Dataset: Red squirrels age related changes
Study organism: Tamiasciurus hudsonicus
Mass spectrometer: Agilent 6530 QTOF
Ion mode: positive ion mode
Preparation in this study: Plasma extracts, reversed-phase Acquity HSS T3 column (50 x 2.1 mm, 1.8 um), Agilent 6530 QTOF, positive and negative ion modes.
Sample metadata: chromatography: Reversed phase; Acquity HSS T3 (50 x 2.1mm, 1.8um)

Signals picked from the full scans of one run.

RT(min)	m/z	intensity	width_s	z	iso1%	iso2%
24.80	125.986	5.7e4	7	1	5	-
24.80	143.959	3.3e4	8	-	-	-
24.80	184.985	2.9e4	7	1	8	39
24.81	810.601	1.4e5	6	1	51	14
24.81	832.583	6.0e4	5	1	52	-
24.82	814.572	2.4e4	5	1	57	-
24.83	790.572	1.1e5	4	1	48	-
24.84	768.591	3.1e5	4	1	49	14
24.85	757.621	8.1e4	4	1	53	15
24.85	750.543	3.0e4	5	1	48	-
24.88	744.590	4.6e4	6	1	48	16
24.90	760.586	1.4e6	7	1	49	13
24.94	782.568	2.6e5	8	1	47	-
24.94	399.770	4.4e4	6	2	46	-
24.98	794.607	2.3e5	5	1	51	15
24.99	834.602	3.0e5	5	1	53	16
24.99	816.587	7.3e4	5	1	53	20
25.00	856.583	1.0e5	5	1	53	17
25.02	125.986	5.2e4	8	1	6	-
25.02	792.577	3.1e4	5	1	52	-
25.02	184.985	2.5e4	8	1	7	43
25.03	143.959	3.0e4	8	-	-	-
25.04	770.604	4.6e4	5	1	48	17
25.06	424.777	3.0e4	5	2	54	-
25.07	832.583	1.9e5	5	1	50	-
25.08	810.602	1.1e6	5	1	52	15
25.10	768.557	2.4e4	4	1	48	-
25.16	786.602	1.5e6	7	1	51	14
25.20	808.584	2.7e5	9	-	-	-
25.20	809.598	1.3e5	9	-	-	-
25.20	412.777	4.4e4	6	2	55	-
25.24	836.618	1.2e5	5	1	53	17
25.25	858.599	5.5e4	5	1	52	20
25.25	720.591	3.6e4	5	1	46	13
25.26	794.605	2.4e4	6	1	49	-
25.27	744.589	4.7e4	6	1	46	13
25.29	774.601	3.9e4	6	1	49	16
25.30	796.606	4.1e4	7	-	-	-
25.35	143.959	4.4e4	94	-	-	-
25.35	184.986	3.7e4	94	1	8	-
25.37	776.561	2.4e4	5	1	53	17
25.39	768.588	3.6e4	5	1	47	-
25.40	746.606	7.1e4	6	1	45	12
25.42	834.600	2.2e5	8	1	52	-
25.43	812.619	5.6e5	6	1	51	14
25.43	425.785	3.6e4	7	2	50	-
25.45	836.614	7.2e4	7	1	41	-
25.47	794.607	4.7e4	6	1	53	-
25.48	816.591	2.5e4	6	1	50	-
25.50	759.640	1.4e5	9	1	49	13
25.51	752.561	9.2e4	5	1	47	13
25.51	781.621	4.9e4	8	1	51	16
25.51	774.544	3.7e4	5	1	53	-
25.51	639.497	2.8e4	10	1	44	12
25.54	762.604	4.9e4	6	1	48	12
25.54	784.587	3.3e4	6	-	-	-
25.56	770.607	3.6e4	5	1	48	-
25.59	728.562	2.7e4	5	1	48	15
25.62	589.482	5.9e4	4	1	39	8
25.66	818.605	9.3e4	4	1	51	22
25.67	796.623	1.3e5	5	1	51	15
25.69	807.636	8.6e4	11	1	52	20
25.71	785.655	2.4e5	6	1	51	13
25.74	788.619	4.6e5	6	1	49	13
25.74	810.600	2.0e5	7	-	-	-
25.74	413.785	3.4e4	6	2	47	-
25.76	838.631	5.3e4	6	1	55	17
25.76	860.613	2.6e4	6	1	55	21
25.82	811.668	4.6e5	6	1	51	14
25.83	425.311	3.7e4	6	2	52	-
25.85	833.652	2.1e5	6	1	52	15
25.96	615.499	3.6e5	5	1	41	9
25.97	773.655	5.0e4	8	1	49	14
25.98	795.636	2.5e4	9	-	-	-
26.00	814.636	5.9e4	7	1	51	16
26.00	836.618	4.1e4	7	1	55	-
26.07	821.650	2.9e4	6	-	-	-
26.10	665.515	5.3e4	6	1	48	11
26.11	893.725	2.8e4	24	-	-	-
26.13	806.650	3.0e4	5	1	50	19
26.21	641.516	4.4e5	6	1	40	9
26.21	636.559	2.6e4	6	1	47	13
26.25	799.672	1.0e5	8	1	52	14
26.26	821.653	4.6e4	6	1	59	21
26.27	832.666	3.4e4	5	1	59	19
26.36	84.960	3.5e4	93	-	-	-
26.37	907.771	3.0e4	26	1	63	-
26.39	168.983	3.8e4	93	-	-	-
26.40	901.729	7.3e4	21	1	63	26
26.49	787.672	2.8e5	7	1	50	14
26.49	809.653	2.2e5	7	1	51	13
26.50	413.311	2.5e4	7	2	49	-
26.51	591.497	3.7e4	7	1	39	10
26.62	813.687	4.9e5	7	1	52	14
26.63	835.669	2.6e5	9	1	54	15
26.63	426.319	3.7e4	8	2	57	-
26.74	901.731	6.9e4	5	1	65	27
26.76	901.985	7.2e4	24	1	60	-
26.78	617.669	4.5e5	7	1	40	9
26.78	577.661	3.8e4	7	1	42	11
